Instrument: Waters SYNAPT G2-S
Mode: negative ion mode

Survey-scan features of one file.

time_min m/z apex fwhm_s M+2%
5.10 285.170 2.5e2 10 -
5.11 185.071 1.1e3 6 -
5.11 334.128 9.2e2 7 -
5.11 306.135 5.5e2 5 -
5.11 483.055 4.6e2 8 -
5.11 206.082 4.5e2 6 -
5.11 201.113 4.4e2 8 -
5.11 345.156 4.1e2 6 -
5.11 403.160 2.7e2 8 -
5.11 116.035 2.6e2 6 -
5.13 379.143 2.8e3 9 24
5.13 461.072 1.7e3 9 -
5.13 265.144 1.7e3 12 -
5.13 174.955 1.0e3 33 -
5.13 289.165 6.0e2 6 -
5.13 333.155 4.3e2 6 -
5.13 439.161 2.8e2 5 -
5.16 193.035 1.5e3 10 -
5.16 350.998 5.7e2 25 -
5.16 357.152 3.5e2 10 -
5.16 295.129 3.2e2 6 -
5.18 451.158 2.3e3 6 10
5.18 199.097 2.1e3 8 -
5.18 448.218 2.0e3 6 -
5.18 361.186 1.9e3 5 -
5.18 271.116 7.0e2 5 -
5.18 240.124 6.1e2 7 -
5.18 305.063 5.8e2 5 -
5.18 767.351 5.6e2 6 -
5.18 157.123 4.9e2 4 -
5.18 477.140 4.0e2 6 -
5.18 243.160 3.4e2 6 -
5.18 425.148 3.2e2 12 -
5.18 385.148 3.1e2 6 -
5.19 483.177 3.0e3 8 9
5.19 417.213 5.2e2 5 -
5.19 222.076 3.9e2 5 -
5.19 519.147 3.9e2 7 -
5.19 789.333 3.8e2 4 -
5.19 402.996 3.7e2 7 -
5.19 520.181 3.3e2 4 -
5.19 411.202 2.8e2 7 -
5.21 391.197 3.5e3 5 -
5.21 443.191 8.2e2 6 -
5.21 347.207 6.0e2 13 -
5.21 395.175 4.2e2 7 -
5.21 375.165 4.2e2 11 -
5.21 191.110 3.5e2 5 -
5.21 442.171 2.6e2 10 -
5.23 200.129 1.3e3 5 -
5.23 157.086 1.1e3 5 -
5.23 320.153 1.0e3 5 -
5.23 196.097 7.8e2 5 -
5.23 440.168 5.2e2 5 -
5.23 389.181 4.1e2 7 -
5.23 371.171 3.4e2 7 -
5.23 130.087 3.1e2 6 -
5.24 399.166 4.8e2 6 -
5.24 322.097 3.2e2 4 -
5.24 333.133 3.1e2 12 -
5.26 284.150 3.1e3 5 -
5.26 355.139 2.9e3 5 -
5.26 435.223 1.1e3 8 -
5.26 334.131 1.1e3 8 -
5.26 475.088 7.1e2 11 -
5.26 352.138 4.3e2 7 -
5.26 162.023 3.4e2 8 -
5.26 423.127 2.7e2 7 -
5.26 337.127 2.7e2 6 -
5.28 270.135 1.3e3 7 -
5.28 411.170 3.7e2 7 -
5.28 218.118 2.6e2 5 -
5.30 473.145 3.8e3 6 -
5.30 373.186 2.0e3 8 -
5.30 245.139 1.7e3 6 -
5.30 256.155 9.9e2 6 -
5.30 429.212 6.5e2 10 -
5.30 282.135 4.4e2 6 -
5.30 268.157 3.3e2 14 -
5.30 370.151 3.3e2 8 -
5.30 297.170 2.7e2 10 -
5.30 527.050 2.5e2 16 -
5.31 339.108 1.0e3 7 -
5.31 459.225 6.7e2 7 -
5.31 270.048 6.6e2 22 -
5.34 266.139 3.3e3 5 -
5.34 263.129 1.4e3 8 -
5.34 259.098 7.4e2 5 -
5.34 431.224 3.4e2 9 -
5.34 459.216 2.6e2 11 -
5.36 316.071 7.6e2 6 -
5.36 402.994 5.2e2 18 -
5.36 267.124 4.9e2 9 -
5.36 345.155 4.0e2 9 -
5.36 299.055 3.6e2 7 -
5.36 347.186 3.6e2 5 -
5.38 269.045 3.9e3 26 -
5.38 433.113 2.1e3 8 -
5.38 456.157 1.5e3 30 -
5.38 254.100 1.3e3 6 -
5.38 157.123 6.4e2 4 -
5.38 343.139 6.1e2 4 -
5.38 271.116 5.7e2 5 -
5.38 376.145 3.4e2 11 -
5.38 675.222 2.8e2 5 -
5.39 323.197 6.7e2 5 -
5.39 289.165 3.9e2 4 -
5.39 171.102 2.8e2 23 -
5.39 549.034 2.6e2 6 -
5.41 487.063 7.7e2 6 -
5.41 899.221 7.6e2 5 -
5.41 191.144 7.5e2 5 -
5.41 533.061 6.3e2 4 -
5.41 334.135 3.7e2 4 -
5.41 209.059 3.7e2 5 -
5.41 225.054 3.5e2 7 -
5.41 517.101 3.3e2 7 -
5.41 455.098 3.1e2 7 -
5.43 201.113 3.6e3 5 -
5.43 447.128 6.9e2 4 -
5.43 921.206 5.2e2 4 -
5.43 204.981 3.2e2 16 -
5.44 297.040 2.3e3 7 -
5.44 381.013 1.1e3 34 -
5.44 495.055 1.0e3 7 -
5.44 274.155 6.3e2 4 -
5.44 437.149 5.8e2 7 -
5.44 461.142 4.2e2 6 -
5.44 457.160 4.0e2 13 -
5.44 452.115 3.8e2 4 -
5.44 321.156 3.2e2 7 -
5.44 671.197 2.8e2 4 -
5.44 899.237 2.6e2 6 -
5.46 439.161 2.1e3 8 -
5.46 283.050 1.3e3 5 -
5.46 237.053 1.0e3 5 -
5.46 280.118 8.4e2 6 -
5.46 137.097 6.9e2 5 -
5.46 289.067 4.6e2 6 -
5.46 439.067 4.5e2 4 -
5.46 211.096 4.2e2 6 -
5.46 379.013 2.5e2 23 -
5.48 473.145 3.1e3 6 -
5.48 149.024 1.3e3 5 -
5.48 113.024 1.1e3 7 -
5.48 369.119 6.7e2 5 -
5.50 527.084 1.2e3 6 -
5.50 351.051 9.3e2 6 -
5.50 272.150 6.5e2 5 -
5.50 377.181 6.0e2 6 -
5.50 478.115 4.9e2 7 -
5.50 285.170 4.5e2 8 -
5.50 423.166 3.1e2 5 -
5.50 146.960 2.8e2 5 -
5.50 309.044 2.7e2 18 -
5.52 387.165 1.7e3 6 -
5.52 212.002 1.0e3 24 -
5.52 273.170 7.9e2 5 -
5.52 269.139 5.1e2 10 -
5.52 110.033 3.8e2 30 -
5.52 415.197 3.7e2 10 -
5.52 313.165 2.7e2 12 -
5.54 243.123 1.7e3 6 -
5.54 259.097 8.9e2 6 -
5.54 268.155 7.1e2 6 -
5.54 379.143 6.6e2 5 -
5.54 198.114 6.0e2 6 -
5.54 199.134 4.1e2 5 -
5.54 453.197 3.1e2 5 -
5.54 286.166 2.6e2 6 -
5.54 411.202 2.6e2 4 -
5.56 260.096 1.1e3 16 -
5.56 270.134 8.1e2 5 -
5.56 337.019 6.8e2 18 -
5.56 214.145 5.2e2 6 -
5.56 543.045 3.4e2 9 -
5.56 579.117 3.4e2 17 -
5.56 241.144 3.2e2 9 -
5.56 265.106 2.8e2 10 -
5.58 242.139 4.3e3 4 -
5.58 116.035 1.7e3 4 -
5.58 459.234 7.6e2 5 -
5.58 310.127 7.2e2 4 -
5.58 329.027 7.2e2 11 -
5.58 411.168 5.3e2 4 -
5.58 431.090 3.0e2 7 -
5.58 598.125 3.0e2 11 -
5.58 155.024 2.8e2 37 -
5.58 268.119 2.6e2 5 -
5.59 196.097 2.5e3 5 -
5.59 378.159 3.2e2 14 -
5.59 187.097 2.9e2 7 -
5.59 369.064 2.8e2 12 -
5.61 397.148 2.4e3 5 -
5.61 413.182 1.4e3 4 -
5.61 373.150 5.5e2 4 -
5.61 345.154 5.4e2 6 -
5.61 273.984 5.3e2 18 -
5.61 371.207 3.4e2 11 -
5.63 447.129 2.5e3 5 -
